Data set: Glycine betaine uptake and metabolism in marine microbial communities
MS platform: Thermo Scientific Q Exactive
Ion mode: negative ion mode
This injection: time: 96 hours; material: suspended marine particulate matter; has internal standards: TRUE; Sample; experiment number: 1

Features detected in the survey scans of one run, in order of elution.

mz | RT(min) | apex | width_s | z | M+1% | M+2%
191.0570 | 15.23 | 1.3e5 | 8 | - | - | -
136.9391 | 15.23 | 1.2e5 | 6 | - | - | -
188.9538 | 15.25 | 1.3e5 | 8 | - | - | -
80.9156 | 15.25 | 1.1e5 | 7 | - | - | -
133.0591 | 15.26 | 1.4e5 | 13 | - | - | -
108.0192 | 15.29 | 5.4e5 | 9 | - | - | -
107.0240 | 15.29 | 4.8e5 | 6 | - | - | -
110.0348 | 15.29 | 4.1e5 | 14 | - | - | -
69.0082 | 15.29 | 2.5e5 | 8 | - | - | -
108.0386 | 15.29 | 2.0e5 | 10 | - | - | -
150.0301 | 15.29 | 1.8e5 | 7 | - | - | -
203.0935 | 15.29 | 1.7e5 | 7 | - | - | -
72.0079 | 15.29 | 1.6e5 | 4 | - | - | -
94.0287 | 15.29 | 1.4e5 | 20 | - | - | -
135.0302 | 15.29 | 1.4e5 | 9 | - | - | -
215.0739 | 15.31 | 2.0e5 | 71 | - | - | -
101.0233 | 15.31 | 1.6e5 | 65 | - | - | -
82.0286 | 15.33 | 7.3e5 | 6 | - | - | -
149.0460 | 15.33 | 3.6e5 | 9 | - | - | -
99.0189 | 15.33 | 3.0e5 | 6 | - | - | -
111.0553 | 15.33 | 3.0e5 | 23 | - | - | -
190.0730 | 15.33 | 2.3e5 | 13 | - | - | -
111.0189 | 15.33 | 1.9e5 | 19 | - | - | -
152.0457 | 15.33 | 1.7e5 | 9 | - | - | -
134.0715 | 15.33 | 1.7e5 | 8 | - | - | -
113.0345 | 15.33 | 1.6e5 | 9 | - | - | -
127.0501 | 15.33 | 1.6e5 | 8 | - | - | -
94.0035 | 15.33 | 1.1e5 | 7 | - | - | -
114.0185 | 15.34 | 2.2e5 | 27 | - | - | -
164.0458 | 15.34 | 1.6e5 | 9 | - | - | -
98.9656 | 15.36 | 1.3e5 | 9 | - | - | -
85.0283 | 15.36 | 1.1e5 | 16 | - | - | -
346.8771 | 15.37 | 9.1e4 | 5 | - | - | -
328.8792 | 15.39 | 1.5e5 | 48 | - | - | -
239.9232 | 15.39 | 1.4e5 | 18 | - | - | -
294.9039 | 15.40 | 2.1e5 | 10 | - | - | -
60.8695 | 15.42 | 7.4e5 | 4 | - | - | -
227.9441 | 15.42 | 1.8e5 | 17 | - | - | -
96.0080 | 15.42 | 1.6e5 | 67 | - | - | -
114.9350 | 15.42 | 1.5e5 | 9 | - | - | -
89.0133 | 15.45 | 2.1e5 | 9 | - | - | -
171.1383 | 15.45 | 1.4e5 | 22 | - | - | -
188.9538 | 15.45 | 1.2e5 | 9 | - | - | -
352.8946 | 15.45 | 1.2e5 | 23 | - | - | -
247.9121 | 15.47 | 2.1e5 | 38 | - | - | -
300.8942 | 15.47 | 1.5e5 | 9 | - | - | -
61.0063 | 15.47 | 1.4e5 | 14 | - | - | -
93.0083 | 15.48 | 2.5e5 | 15 | - | - | -
262.9075 | 15.48 | 1.7e5 | 7 | - | - | -
166.9567 | 15.48 | 1.6e5 | 74 | - | - | -
157.0116 | 15.48 | 1.2e5 | 14 | - | - | -
60.8696 | 15.50 | 7.1e5 | 8 | - | - | -
172.9762 | 15.50 | 1.7e5 | 44 | - | - | -
129.0911 | 15.50 | 1.4e5 | 18 | - | - | -
100.0029 | 15.50 | 1.2e5 | 9 | - | - | -
119.0240 | 15.51 | 2.1e5 | 17 | - | - | -
96.0555 | 15.51 | 1.5e5 | 13 | - | - | -
304.9206 | 15.51 | 1.2e5 | 10 | - | - | -
102.0549 | 15.51 | 1.1e5 | 10 | - | - | -
65.9972 | 15.53 | 1.6e5 | 15 | - | - | -
158.9926 | 15.53 | 1.6e5 | 15 | - | - | -
76.9902 | 15.53 | 1.2e5 | 10 | - | - | -
60.9800 | 15.55 | 3.5e5 | 15 | - | - | -
117.9276 | 15.55 | 1.4e5 | 18 | - | - | -
198.0781 | 15.58 | 2.0e5 | 13 | - | - | -
210.0782 | 15.58 | 1.6e5 | 12 | - | - | -
164.0457 | 15.58 | 1.1e5 | 14 | - | - | -
161.0825 | 15.58 | 1.1e5 | 9 | - | - | -
205.1593 | 15.59 | 2.5e5 | 17 | - | - | -
117.0182 | 15.59 | 1.9e5 | 13 | - | - | -
156.9423 | 15.63 | 3.1e5 | 96 | - | - | -
173.0461 | 15.63 | 1.9e5 | 8 | - | - | -
113.0346 | 15.63 | 1.5e5 | 9 | - | - | -
123.0188 | 15.63 | 1.5e5 | 12 | - | - | -
166.0614 | 15.63 | 1.4e5 | 9 | - | - | -
346.8775 | 15.63 | 1.1e5 | 21 | - | - | -
131.0354 | 15.64 | 7.3e5 | 4 | - | - | -
118.0400 | 15.64 | 5.1e5 | 5 | - | - | -
90.0086 | 15.64 | 4.0e5 | 5 | - | - | -
183.0670 | 15.64 | 1.4e5 | 8 | - | - | -
89.0134 | 15.64 | 9.4e4 | 7 | - | - | -
72.0079 | 15.66 | 1.4e5 | 17 | - | - | -
115.0025 | 15.66 | 9.9e4 | 9 | - | - | -
60.8695 | 15.69 | 6.8e5 | 6 | - | - | -
89.0232 | 15.69 | 1.2e5 | 10 | - | - | -
75.9934 | 15.70 | 1.4e5 | 6 | - | - | -
112.9981 | 15.70 | 1.3e5 | 10 | - | - | -
171.1384 | 15.72 | 1.4e5 | 7 | - | - | -
66.0086 | 15.74 | 4.1e5 | 25 | - | - | -
256.2365 | 15.74 | 8.2e4 | 6 | - | - | -
148.9610 | 15.75 | 1.8e5 | 66 | - | - | -
180.9887 | 15.75 | 1.0e5 | 6 | - | - | -
92.0494 | 15.78 | 1.7e5 | 72 | - | - | -
249.9703 | 15.78 | 1.4e5 | 53 | - | - | -
289.8973 | 15.78 | 1.3e5 | 23 | - | - | -
61.9912 | 15.78 | 1.1e5 | 8 | - | - | -
103.0025 | 15.80 | 1.3e5 | 18 | - | - | -
61.0266 | 15.82 | 2.8e5 | 16 | - | - | -
119.0240 | 15.82 | 1.4e5 | 5 | - | - | -
259.9199 | 15.82 | 9.8e4 | 6 | - | - | -
227.9383 | 15.83 | 1.9e5 | 9 | - | - | -
98.9657 | 15.83 | 1.3e5 | 5 | - | - | -
206.9369 | 15.83 | 1.2e5 | 8 | - | - | -
214.0798 | 15.85 | 1.3e5 | 9 | - | - | -
280.8978 | 15.85 | 1.1e5 | 9 | - | - | -
121.0284 | 15.86 | 3.7e5 | 15 | - | - | -
60.9567 | 15.86 | 3.3e5 | 47 | - | - | -
60.9667 | 15.88 | 6.3e5 | 6 | - | - | -
165.0186 | 15.88 | 5.8e5 | 12 | - | - | -
61.0162 | 15.88 | 5.6e5 | 8 | - | - | -
256.9111 | 15.88 | 2.0e5 | 22 | - | - | -
63.9995 | 15.88 | 1.7e5 | 11 | - | - | -
68.9945 | 15.88 | 1.5e5 | 7 | - | - | -
61.0270 | 15.91 | 3.1e5 | 10 | - | - | -
114.9352 | 15.93 | 2.0e5 | 84 | - | - | -
103.9978 | 15.93 | 1.3e5 | 21 | - | - | -
112.9981 | 15.96 | 1.8e5 | 46 | - | - | -
92.0494 | 15.97 | 1.8e5 | 7 | - | - | -
152.0456 | 15.97 | 1.4e5 | 5 | - | - | -
146.0350 | 15.97 | 1.4e5 | 7 | - | - | -
66.0085 | 15.99 | 5.9e5 | 10 | - | - | -
82.0399 | 15.99 | 4.7e5 | 12 | - | - | -
110.0348 | 15.99 | 4.0e5 | 8 | - | - | -
111.0553 | 15.99 | 3.7e5 | 21 | - | - | -
99.0188 | 15.99 | 2.9e5 | 18 | - | - | -
139.0503 | 15.99 | 1.2e5 | 15 | - | - | -
129.0911 | 16.01 | 1.9e5 | 14 | - | - | -
188.9539 | 16.01 | 1.4e5 | 24 | - | - | -
118.0400 | 16.02 | 7.1e5 | 6 | - | - | -
157.0511 | 16.02 | 7.0e5 | 10 | - | - | -
159.0668 | 16.02 | 6.0e5 | 11 | - | - | -
175.0619 | 16.02 | 5.5e5 | 7 | - | - | -
90.0086 | 16.02 | 5.0e5 | 5 | - | - | -
133.0509 | 16.02 | 4.8e5 | 12 | - | - | -
147.0668 | 16.02 | 4.0e5 | 17 | - | - | -
149.0460 | 16.02 | 3.4e5 | 12 | - | - | -
198.0780 | 16.02 | 3.2e5 | 11 | - | - | -
202.0731 | 16.02 | 3.0e5 | 9 | - | - | -
216.0888 | 16.02 | 2.7e5 | 16 | - | - | -
161.0460 | 16.02 | 2.5e5 | 11 | - | - | -
133.0397 | 16.02 | 2.2e5 | 10 | - | - | -
160.0508 | 16.02 | 2.2e5 | 12 | - | - | -
210.0784 | 16.02 | 2.0e5 | 10 | - | - | -
191.0934 | 16.02 | 2.0e5 | 10 | - | - | -
116.0244 | 16.02 | 1.9e5 | 8 | - | - | -
185.0824 | 16.02 | 1.9e5 | 8 | - | - | -
156.0559 | 16.02 | 1.8e5 | 8 | - | - | -
110.0430 | 16.02 | 1.7e5 | 26 | - | - | -
164.0458 | 16.02 | 1.4e5 | 8 | - | - | -
135.0554 | 16.02 | 1.3e5 | 10 | - | - | -
119.0604 | 16.02 | 1.1e5 | 9 | - | - | -
239.1054 | 16.02 | 1.0e5 | 10 | - | - | -
171.0669 | 16.04 | 6.9e5 | 5 | - | - | -
130.0400 | 16.04 | 6.6e5 | 11 | - | - | -
120.0556 | 16.04 | 6.5e5 | 12 | - | - | -
105.0447 | 16.04 | 6.4e5 | 10 | - | - | -
121.0509 | 16.04 | 6.4e5 | 10 | - | - | -
122.0349 | 16.04 | 6.2e5 | 11 | - | - | -
150.0664 | 16.04 | 5.1e5 | 7 | - | - | -
162.0665 | 16.04 | 3.9e5 | 13 | - | - | -
187.0620 | 16.04 | 3.4e5 | 11 | - | - | -
172.0622 | 16.04 | 2.6e5 | 12 | - | - | -
173.0461 | 16.04 | 2.6e5 | 7 | - | - | -
93.0082 | 16.04 | 2.6e5 | 12 | - | - | -
96.0556 | 16.04 | 2.3e5 | 14 | - | - | -
201.0777 | 16.04 | 2.1e5 | 8 | - | - | -
137.0347 | 16.04 | 1.9e5 | 29 | - | - | -
200.0937 | 16.04 | 1.6e5 | 10 | - | - | -
165.0775 | 16.04 | 1.6e5 | 24 | - | - | -
228.0888 | 16.04 | 1.5e5 | 12 | - | - | -
72.0079 | 16.04 | 1.5e5 | 9 | - | - | -
138.0299 | 16.04 | 1.5e5 | 8 | - | - | -
150.0301 | 16.04 | 1.5e5 | 7 | - | - | -
193.0725 | 16.04 | 1.4e5 | 8 | - | - | -
179.0567 | 16.04 | 1.3e5 | 6 | - | - | -
213.0887 | 16.04 | 1.3e5 | 17 | - | - | -
239.9231 | 16.05 | 1.7e5 | 8 | - | - | -
98.9657 | 16.05 | 1.1e5 | 11 | - | - | -
61.0270 | 16.10 | 2.6e5 | 13 | - | - | -
328.8794 | 16.10 | 1.4e5 | 16 | - | - | -
289.8972 | 16.12 | 2.1e5 | 15 | - | - | -
227.9379 | 16.12 | 1.9e5 | 28 | - | - | -
60.9668 | 16.13 | 7.4e5 | 7 | - | - | -
61.0031 | 16.13 | 4.1e5 | 9 | - | - | -
138.0187 | 16.13 | 1.6e5 | 42 | - | - | -
63.9995 | 16.13 | 1.4e5 | 14 | - | - | -
61.0174 | 16.15 | 4.5e5 | 4 | - | - | -
73.0283 | 16.15 | 3.5e5 | 18 | - | - | -
89.0232 | 16.15 | 1.0e5 | 14 | - | - | -
214.0806 | 16.16 | 1.7e5 | 13 | - | - | -
199.1700 | 16.16 | 1.2e5 | 9 | - | - | -
166.9567 | 16.18 | 2.0e5 | 10 | - | - | -
166.0536 | 16.18 | 1.7e5 | 17 | - | - | -
61.0167 | 16.20 | 5.5e5 | 10 | - | - | -
331.0002 | 16.20 | 1.9e5 | 10 | - | - | -
201.0778 | 16.20 | 1.6e5 | 30 | - | - | -
105.9348 | 16.20 | 1.5e5 | 39 | - | - | -
78.9176 | 16.20 | 1.0e5 | 7 | - | - | -
250.9205 | 16.20 | 9.2e4 | 11 | - | - | -
130.0401 | 16.21 | 7.0e5 | 13 | - | - | -
60.8696 | 16.21 | 6.8e5 | 16 | - | - | -
189.0777 | 16.21 | 4.0e5 | 9 | - | - | -
152.0457 | 16.21 | 2.0e5 | 10 | - | - | -
80.0105 | 16.21 | 1.9e5 | 171 | - | - | -
185.0826 | 16.21 | 1.7e5 | 10 | - | - | -
135.0554 | 16.21 | 1.6e5 | 9 | - | - | -
119.0604 | 16.21 | 1.5e5 | 11 | - | - | -
334.8963 | 16.21 | 1.2e5 | 29 | - | - | -
61.0043 | 16.23 | 4.1e5 | 19 | - | - | -
292.9058 | 16.23 | 1.8e5 | 17 | - | - | -
200.0939 | 16.23 | 1.1e5 | 9 | - | - | -
171.1383 | 16.24 | 1.3e5 | 27 | - | - | -
100.0393 | 16.24 | 1.2e5 | 47 | - | - | -
107.0240 | 16.26 | 4.5e5 | 7 | - | - | -
160.0509 | 16.26 | 2.2e5 | 21 | - | - | -
166.0616 | 16.26 | 1.8e5 | 14 | - | - | -
61.0092 | 16.26 | 1.8e5 | 15 | - | - | -
89.0133 | 16.26 | 1.8e5 | 11 | - | - | -
133.0592 | 16.26 | 1.6e5 | 9 | - | - | -
108.0385 | 16.26 | 1.1e5 | 7 | - | - | -
203.0934 | 16.26 | 8.5e4 | 11 | - | - | -
68.0130 | 16.27 | 8.2e5 | 14 | - | - | -
131.0353 | 16.27 | 7.3e5 | 16 | - | - | -
163.0617 | 16.27 | 6.8e5 | 11 | - | - | -
136.0507 | 16.27 | 6.5e5 | 12 | - | - | -
134.0350 | 16.27 | 6.2e5 | 13 | - | - | -
122.0349 | 16.27 | 4.9e5 | 10 | - | - | -
186.0780 | 16.27 | 4.4e5 | 33 | - | - | -
110.0348 | 16.27 | 4.0e5 | 8 | - | - | -
95.0239 | 16.27 | 3.8e5 | 25 | - | - | -
124.0506 | 16.27 | 3.6e5 | 11 | - | - | -
138.0663 | 16.27 | 3.0e5 | 15 | - | - | -
61.0270 | 16.27 | 2.7e5 | 15 | - | - | -
121.0397 | 16.27 | 2.6e5 | 13 | - | - | -
173.0461 | 16.27 | 1.9e5 | 16 | - | - | -
146.0350 | 16.27 | 1.8e5 | 11 | - | - | -
216.0890 | 16.27 | 1.8e5 | 13 | - | - | -
108.0556 | 16.27 | 1.7e5 | 15 | - | - | -
134.0714 | 16.27 | 1.6e5 | 23 | - | - | -
140.0456 | 16.27 | 1.6e5 | 7 | - | - | -
184.0622 | 16.27 | 1.4e5 | 11 | - | - | -
191.0571 | 16.27 | 1.4e5 | 6 | - | - | -
228.0890 | 16.32 | 1.2e5 | 11 | - | - | -
76.9902 | 16.34 | 1.2e5 | 22 | - | - | -
87.0188 | 16.35 | 1.6e5 | 104 | - | - | -
222.9147 | 16.37 | 3.1e5 | 55 | - | - | -
141.0006 | 16.37 | 1.0e5 | 10 | - | - | -
65.9972 | 16.38 | 2.3e5 | 10 | - | - | -
72.0079 | 16.38 | 1.5e5 | 25 | - | - | -
139.0503 | 16.38 | 1.4e5 | 11 | - | - | -
103.9979 | 16.42 | 1.4e5 | 11 | - | - | -
110.0430 | 16.42 | 9.6e4 | 6 | - | - | -
259.9199 | 16.43 | 1.5e5 | 29 | - | - | -
100.0029 | 16.43 | 1.4e5 | 9 | - | - | -
264.8995 | 16.43 | 9.4e4 | 10 | - | - | -
61.0270 | 16.46 | 2.8e5 | 10 | - | - | -
101.0233 | 16.46 | 1.4e5 | 17 | - | - | -
138.0188 | 16.46 | 1.4e5 | 15 | - | - | -
227.9156 | 16.46 | 1.1e5 | 18 | - | - | -
74.9926 | 16.48 | 7.7e5 | 434 | - | - | -
247.9119 | 16.48 | 3.5e5 | 10 | - | - | -
227.9403 | 16.48 | 2.1e5 | 20 | - | - | -
288.8872 | 16.48 | 8.9e4 | 13 | - | - | -
108.0192 | 16.50 | 4.9e5 | 9 | - | - | -
96.0080 | 16.50 | 1.8e5 | 91 | - | - | -
92.0494 | 16.50 | 1.8e5 | 38 | - | - | -
68.9945 | 16.51 | 1.3e5 | 16 | - | - | -
88.0028 | 16.53 | 1.4e5 | 10 | - | - | -
75.9934 | 16.53 | 1.3e5 | 12 | - | - | -
286.9227 | 16.54 | 2.1e5 | 57 | - | - | -
135.0554 | 16.56 | 1.4e5 | 18 | - | - | -
346.8776 | 16.57 | 1.7e5 | 31 | - | - | -
171.1384 | 16.57 | 1.2e5 | 6 | - | - | -
93.0082 | 16.59 | 2.7e5 | 11 | - | - | -
174.0666 | 16.59 | 2.0e5 | 8 | - | - | -
89.0133 | 16.59 | 1.4e5 | 9 | - | - | -
96.0556 | 16.59 | 1.4e5 | 15 | - | - | -
166.0615 | 16.59 | 1.3e5 | 6 | - | - | -
152.0456 | 16.59 | 1.1e5 | 10 | - | - | -
102.0549 | 16.61 | 1.3e5 | 13 | - | - | -
418.8663 | 16.61 | 1.1e5 | 8 | - | - | -
131.0354 | 16.64 | 7.8e5 | 5 | - | - | -
172.0622 | 16.64 | 2.5e5 | 9 | - | - | -
122.0349 | 16.65 | 4.8e5 | 5 | - | - | -
132.9834 | 16.65 | 2.1e5 | 61 | - | - | -
133.0397 | 16.65 | 2.0e5 | 19 | - | - | -
184.0622 | 16.65 | 1.8e5 | 18 | - | - | -
100.0029 | 16.65 | 1.4e5 | 11 | - | - | -
60.9793 | 16.69 | 2.5e5 | 5 | - | - | -
210.0782 | 16.69 | 1.4e5 | 15 | - | - | -
166.0536 | 16.72 | 1.9e5 | 55 | - | - | -
117.0184 | 16.72 | 1.7e5 | 47 | - | - | -
72.9919 | 16.72 | 1.6e5 | 43 | - | - | -
188.9539 | 16.73 | 1.1e5 | 20 | - | - | -
129.0912 | 16.73 | 9.4e4 | 7 | - | - | -
60.9794 | 16.75 | 3.0e5 | 8 | - | - | -
227.9367 | 16.75 | 1.7e5 | 17 | - | - | -
300.8945 | 16.75 | 1.3e5 | 14 | - | - | -
68.0130 | 16.77 | 8.0e5 | 5 | - | - | -
111.0553 | 16.77 | 2.9e5 | 15 | - | - | -
101.0233 | 16.77 | 1.5e5 | 19 | - | - | -
75.9934 | 16.77 | 9.7e4 | 10 | - | - | -
121.0509 | 16.78 | 7.8e5 | 10 | - | - | -
131.0353 | 16.78 | 7.4e5 | 5 | - | - | -
157.0512 | 16.78 | 6.1e5 | 5 | - | - | -
130.0400 | 16.78 | 6.0e5 | 10 | - | - | -
150.0664 | 16.78 | 5.6e5 | 5 | - | - | -
111.0189 | 16.78 | 1.9e5 | 20 | - | - | -
116.0243 | 16.78 | 1.9e5 | 22 | - | - | -
134.0714 | 16.78 | 1.7e5 | 21 | - | - | -
185.0825 | 16.78 | 1.3e5 | 10 | - | - | -
183.0667 | 16.78 | 1.3e5 | 16 | - | - | -
239.9232 | 16.81 | 1.9e5 | 7 | - | - | -
334.8965 | 16.81 | 1.3e5 | 13 | - | - | -
103.0026 | 16.81 | 8.1e4 | 10 | - | - | -
61.0168 | 16.83 | 5.8e5 | 5 | - | - | -
249.9703 | 16.83 | 1.3e5 | 42 | - | - | -
418.8661 | 16.83 | 1.0e5 | 9 | - | - | -
110.0236 | 16.83 | 8.3e4 | 7 | - | - | -
94.0286 | 16.84 | 9.2e4 | 9 | - | - | -
172.9762 | 16.88 | 1.6e5 | 72 | - | - | -
102.0549 | 16.88 | 1.4e5 | 15 | - | - | -
60.9735 | 16.88 | 1.2e5 | 10 | - | - | -
60.8696 | 16.89 | 7.5e5 | 15 | - | - | -
61.0011 | 16.89 | 7.3e5 | 4 | - | - | -
129.0911 | 16.89 | 9.3e4 | 11 | - | - | -
60.9786 | 16.91 | 2.3e5 | 35 | - | - | -
225.0038 | 16.91 | 1.2e5 | 9 | - | - | -
412.8486 | 16.91 | 1.1e5 | 9 | - | - | -
182.9549 | 16.91 | 1.0e5 | 10 | - | - | -
215.0739 | 16.92 | 2.0e5 | 95 | - | - | -
292.9056 | 16.92 | 1.1e5 | 12 | - | - | -
227.9157 | 16.92 | 1.1e5 | 18 | - | - | -
61.0270 | 16.94 | 2.7e5 | 29 | - | - | -
227.9407 | 16.94 | 1.9e5 | 28 | - | - | -
107.0371 | 16.94 | 1.2e5 | 11 | - | - | -
133.0591 | 16.94 | 1.0e5 | 16 | - | - | -
118.9410 | 16.97 | 5.1e5 | 5 | - | - | -
105.9348 | 16.97 | 2.2e5 | 10 | - | - | -
72.0079 | 16.97 | 1.5e5 | 34 | - | - | -
289.8972 | 16.99 | 1.9e5 | 25 | - | - | -
100.0393 | 16.99 | 1.4e5 | 8 | - | - | -
112.9981 | 16.99 | 1.1e5 | 15 | - | - | -
141.0005 | 16.99 | 1.0e5 | 23 | - | - | -
135.9441 | 17.00 | 4.7e5 | 26 | - | - | -
65.9972 | 17.00 | 3.3e5 | 24 | - | - | -
137.9396 | 17.00 | 1.9e5 | 16 | - | - | -
164.0456 | 17.00 | 1.3e5 | 10 | - | - | -
125.0346 | 17.02 | 2.6e5 | 31 | - | - | -
89.0232 | 17.02 | 9.5e4 | 9 | - | - | -
175.0619 | 17.05 | 5.9e5 | 7 | - | - | -
144.0558 | 17.05 | 3.5e5 | 10 | - | - | -
216.0889 | 17.05 | 2.5e5 | 24 | - | - | -
116.0244 | 17.05 | 2.3e5 | 20 | - | - | -
96.0556 | 17.05 | 2.1e5 | 10 | - | - | -
146.0350 | 17.05 | 2.0e5 | 9 | - | - | -
184.0622 | 17.05 | 1.9e5 | 18 | - | - | -
135.0554 | 17.05 | 1.9e5 | 9 | - | - | -
139.0504 | 17.05 | 1.7e5 | 9 | - | - | -
94.0286 | 17.05 | 1.7e5 | 25 | - | - | -
191.0569 | 17.05 | 1.5e5 | 7 | - | - | -
123.0189 | 17.05 | 1.4e5 | 8 | - | - | -
213.0888 | 17.05 | 1.2e5 | 11 | - | - | -
418.8665 | 17.05 | 1.2e5 | 8 | - | - | -
90.0086 | 17.08 | 3.2e5 | 11 | - | - | -
201.0778 | 17.08 | 1.4e5 | 9 | - | - | -
171.1383 | 17.08 | 9.2e4 | 25 | - | - | -
69.0082 | 17.10 | 2.0e5 | 11 | - | - | -
210.0782 | 17.10 | 1.7e5 | 9 | - | - | -
60.9746 | 17.10 | 1.4e5 | 13 | - | - | -
239.9233 | 17.11 | 1.7e5 | 12 | - | - | -
184.9373 | 17.11 | 1.4e5 | 20 | - | - | -
352.8945 | 17.13 | 1.6e5 | 29 | - | - | -
188.9539 | 17.13 | 1.2e5 | 21 | - | - | -
224.9062 | 17.13 | 9.1e4 | 10 | - | - | -
300.8943 | 17.15 | 1.3e5 | 9 | - | - | -
101.0344 | 17.16 | 9.4e4 | 10 | - | - | -
182.9549 | 17.19 | 9.5e4 | 7 | - | - | -
171.0669 | 17.21 | 5.6e5 | 11 | - | - | -
82.0398 | 17.21 | 4.4e5 | 16 | - | - | -
187.0619 | 17.21 | 2.7e5 | 19 | - | - | -
190.0729 | 17.21 | 2.5e5 | 18 | - | - | -
76.9868 | 17.21 | 1.9e5 | 23 | - | - | -
164.0457 | 17.21 | 1.6e5 | 8 | - | - | -
134.0714 | 17.21 | 1.4e5 | 8 | - | - | -
60.9744 | 17.21 | 1.2e5 | 7 | - | - | -
203.0935 | 17.21 | 1.2e5 | 9 | - | - | -
161.0825 | 17.21 | 1.1e5 | 11 | - | - | -
228.0888 | 17.21 | 1.1e5 | 7 | - | - | -
243.0997 | 17.21 | 9.0e4 | 8 | - | - | -
227.9362 | 17.22 | 1.8e5 | 23 | - | - | -
100.0392 | 17.22 | 1.6e5 | 28 | - | - | -
127.0502 | 17.22 | 1.6e5 | 14 | - | - | -
76.0028 | 17.22 | 1.4e5 | 7 | - | - | -
259.9198 | 17.24 | 1.9e5 | 29 | - | - | -
60.8696 | 17.26 | 6.4e5 | 4 | - | - | -
185.0826 | 17.26 | 1.8e5 | 25 | - | - | -
68.9945 | 17.26 | 1.2e5 | 9 | - | - | -
89.0232 | 17.26 | 1.1e5 | 6 | - | - | -
200.0936 | 17.26 | 1.1e5 | 11 | - | - | -
